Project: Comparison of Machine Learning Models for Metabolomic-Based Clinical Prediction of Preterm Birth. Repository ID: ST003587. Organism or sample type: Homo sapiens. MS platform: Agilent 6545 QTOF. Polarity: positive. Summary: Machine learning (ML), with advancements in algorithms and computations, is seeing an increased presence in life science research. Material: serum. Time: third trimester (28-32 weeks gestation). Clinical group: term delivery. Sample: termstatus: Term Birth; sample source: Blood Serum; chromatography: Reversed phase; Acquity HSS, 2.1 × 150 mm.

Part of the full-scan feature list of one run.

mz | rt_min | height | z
501.266 | 3.83 | 1.5e3 | 1
113.025 | 3.83 | 1.0e3 | -
139.075 | 3.83 | 1.0e3 | -
243.083 | 3.84 | 3.4e3 | -
291.130 | 3.84 | 9.6e2 | -
118.065 | 3.84 | 1.2e3 | -
505.300 | 3.85 | 1.6e3 | -
144.080 | 3.85 | 1.3e3 | -
294.132 | 3.85 | 1.1e3 | -
193.083 | 3.85 | 2.5e3 | -
146.059 | 3.85 | 1.7e3 | -
490.250 | 3.85 | 1.3e3 | -
529.292 | 3.86 | 1.5e3 | -
307.128 | 3.86 | 4.6e3 | 1
225.073 | 3.87 | 4.6e3 | -
215.088 | 3.87 | 4.3e3 | -
185.115 | 3.87 | 2.9e3 | 1
285.130 | 3.87 | 2.8e3 | 1
524.282 | 3.87 | 1.1e3 | -
123.092 | 3.87 | 9.0e2 | -
171.065 | 3.88 | 1.4e3 | -
195.099 | 3.88 | 5.3e3 | -
433.206 | 3.89 | 8.9e2 | -
253.154 | 3.89 | 4.9e3 | 1
257.135 | 3.89 | 1.8e3 | -
138.091 | 3.89 | 1.2e3 | -
193.046 | 3.90 | 3.3e3 | 1
196.094 | 3.90 | 3.2e3 | -
250.083 | 3.90 | 9.2e2 | -
256.024 | 3.90 | 1.1e3 | -
233.125 | 3.91 | 4.0e3 | -
240.158 | 3.91 | 1.1e3 | -
243.119 | 3.91 | 4.5e3 | 1
199.057 | 3.91 | 4.5e3 | 1
359.166 | 3.91 | 2.5e3 | 1
330.177 | 3.91 | 2.0e3 | -
144.102 | 3.92 | 5.3e3 | 1
179.127 | 3.92 | 2.6e3 | -
88.039 | 3.92 | 1.6e3 | -
125.107 | 3.93 | 2.1e3 | -
192.104 | 3.93 | 1.2e3 | -
374.203 | 3.93 | 6.5e3 | 1
125.059 | 3.93 | 4.1e3 | 1
191.029 | 3.93 | 2.5e3 | -
478.250 | 3.93 | 1.4e3 | 1
208.094 | 3.93 | 1.2e3 | -
225.159 | 3.93 | 9.1e2 | -
650.312 | 3.94 | 2.8e3 | 1
185.012 | 3.94 | 8.8e2 | -
195.063 | 3.94 | 2.4e3 | 1
256.116 | 3.94 | 2.2e3 | -
194.117 | 3.94 | 2.0e3 | 1
182.115 | 3.95 | 6.7e3 | -
404.214 | 3.95 | 3.9e3 | 1
344.226 | 3.95 | 3.0e3 | 1
123.080 | 3.95 | 2.6e3 | -
101.020 | 3.95 | 2.0e3 | -
301.125 | 3.95 | 1.2e3 | -
101.059 | 3.95 | 9.8e2 | -
192.063 | 3.95 | 3.4e3 | -
176.068 | 3.95 | 2.4e3 | -
255.170 | 3.95 | 1.5e3 | -
124.076 | 3.95 | 9.9e2 | -
327.200 | 3.95 | 9.4e2 | -
303.132 | 3.95 | 9.4e2 | -
247.078 | 3.95 | 8.7e2 | -
211.057 | 3.96 | 1.9e3 | -
163.038 | 3.96 | 1.8e3 | -
105.033 | 3.96 | 1.5e3 | -
206.012 | 3.96 | 1.1e3 | -
170.081 | 3.96 | 1.1e3 | -
263.073 | 3.96 | 2.3e3 | -
271.123 | 3.96 | 1.0e3 | -
207.070 | 3.96 | 9.2e2 | -
270.123 | 3.97 | 5.9e3 | -
291.167 | 3.97 | 5.3e3 | 1
515.282 | 3.97 | 5.0e3 | 1
183.101 | 3.98 | 6.2e3 | 1
257.099 | 3.98 | 2.3e3 | -
499.251 | 3.98 | 1.2e3 | -
183.062 | 3.98 | 2.0e3 | -
654.346 | 3.98 | 1.4e3 | -
218.138 | 3.98 | 1.3e3 | -
144.081 | 3.99 | 5.2e3 | 1
388.219 | 3.99 | 2.2e3 | 1
360.193 | 3.99 | 8.8e2 | -
559.308 | 4.00 | 1.9e3 | -
204.159 | 4.00 | 1.5e3 | -
189.013 | 4.00 | 1.9e3 | -
764.429 | 4.00 | 1.7e3 | -
151.073 | 4.00 | 1.6e3 | -
386.203 | 4.00 | 1.6e3 | 1
305.148 | 4.01 | 1.2e3 | -
198.110 | 4.01 | 9.7e2 | -
179.067 | 4.01 | 5.1e3 | 1
158.117 | 4.01 | 9.0e2 | -
175.034 | 4.02 | 6.9e3 | -
363.161 | 4.02 | 4.5e3 | 1
290.158 | 4.02 | 1.2e3 | -
223.153 | 4.02 | 1.1e3 | -
307.161 | 4.02 | 9.4e2 | -
255.120 | 4.03 | 5.0e3 | -
728.382 | 4.03 | 2.0e3 | 1
226.105 | 4.03 | 1.3e3 | -
97.065 | 4.03 | 1.2e3 | -
196.058 | 4.04 | 3.7e3 | -
700.387 | 4.04 | 2.6e3 | 1
536.270 | 4.05 | 3.6e3 | 1
542.300 | 4.05 | 1.6e3 | -
667.376 | 4.05 | 1.3e3 | -
174.112 | 4.05 | 1.7e3 | -
189.050 | 4.06 | 1.8e3 | -
616.368 | 4.06 | 1.1e3 | -
463.289 | 4.06 | 1.0e3 | -
213.073 | 4.06 | 9.6e2 | -
524.282 | 4.06 | 2.0e3 | -
284.184 | 4.06 | 9.3e2 | -
165.048 | 4.07 | 2.6e3 | -
293.185 | 4.07 | 1.0e3 | -
100.075 | 4.08 | 2.9e3 | -
331.137 | 4.08 | 1.0e3 | -
169.084 | 4.08 | 9.5e2 | -
211.057 | 4.09 | 2.0e3 | -
366.237 | 4.09 | 3.7e3 | -
235.069 | 4.09 | 1.5e3 | -
209.078 | 4.10 | 6.4e3 | 1
314.149 | 4.10 | 1.6e3 | 1
640.359 | 4.10 | 2.0e3 | 1
441.245 | 4.10 | 1.8e3 | -
275.079 | 4.10 | 1.2e3 | -
115.041 | 4.10 | 1.2e3 | -
289.125 | 4.11 | 6.9e3 | 1
255.083 | 4.11 | 1.0e3 | -
594.324 | 4.12 | 2.4e3 | 1
541.298 | 4.12 | 5.8e3 | -
264.124 | 4.12 | 3.7e3 | -
243.083 | 4.12 | 1.5e3 | -
287.103 | 4.12 | 9.5e2 | -
127.056 | 4.13 | 9.2e2 | -
601.319 | 4.14 | 9.6e2 | -
251.124 | 4.14 | 4.3e3 | -
203.138 | 4.14 | 2.4e3 | -
95.049 | 4.14 | 1.6e3 | -
186.068 | 4.14 | 1.4e3 | -
177.100 | 4.14 | 1.1e3 | -
153.090 | 4.14 | 1.0e3 | -
307.161 | 4.14 | 9.8e2 | -
254.137 | 4.14 | 9.6e2 | -
163.073 | 4.15 | 7.0e3 | 1
344.193 | 4.15 | 5.2e3 | 1
141.091 | 4.15 | 2.1e3 | -
201.109 | 4.15 | 1.2e3 | -
228.113 | 4.16 | 1.5e3 | -
205.084 | 4.16 | 1.6e3 | -
185.078 | 4.17 | 3.5e3 | -
221.128 | 4.17 | 2.0e3 | -
753.447 | 4.17 | 9.3e2 | -
207.104 | 4.17 | 1.3e3 | -
253.153 | 4.17 | 1.3e3 | -
213.073 | 4.18 | 2.3e3 | -
279.624 | 4.18 | 1.1e3 | 2
263.052 | 4.19 | 4.7e3 | 1
372.497 | 4.19 | 3.6e3 | 3
114.128 | 4.19 | 3.6e3 | 1
550.259 | 4.19 | 3.1e3 | 2
558.242 | 4.19 | 1.4e3 | 2
149.023 | 4.19 | 1.1e3 | -
223.059 | 4.19 | 1.1e3 | -
509.271 | 4.19 | 9.3e2 | -
626.350 | 4.19 | 3.7e3 | 1
105.033 | 4.19 | 1.3e3 | -
333.150 | 4.20 | 6.9e3 | 1
197.115 | 4.20 | 1.9e3 | -
350.206 | 4.20 | 1.7e3 | 1
116.049 | 4.21 | 5.9e3 | -
193.143 | 4.21 | 2.4e3 | -
180.065 | 4.21 | 2.4e3 | -
137.071 | 4.21 | 2.2e3 | -
291.167 | 4.21 | 1.7e3 | -
227.150 | 4.21 | 1.3e3 | -
364.221 | 4.21 | 9.1e2 | 2
314.149 | 4.22 | 3.9e3 | 1
407.187 | 4.22 | 2.5e3 | 1
839.450 | 4.22 | 1.6e3 | -
301.095 | 4.22 | 8.6e2 | -
222.148 | 4.22 | 1.2e3 | -
778.445 | 4.22 | 1.2e3 | -
312.136 | 4.23 | 3.2e3 | -
269.135 | 4.23 | 3.1e3 | -
123.080 | 4.23 | 2.0e3 | 1
812.457 | 4.23 | 1.4e3 | -
148.562 | 4.23 | 1.2e3 | -
636.762 | 4.23 | 9.3e2 | 2
410.849 | 4.23 | 8.9e2 | -
311.886 | 4.23 | 5.0e3 | 2
402.862 | 4.23 | 4.5e3 | 3
622.763 | 4.23 | 4.0e3 | 2
625.771 | 4.23 | 2.8e3 | 2
284.139 | 4.23 | 2.7e3 | -
235.094 | 4.23 | 1.9e3 | -
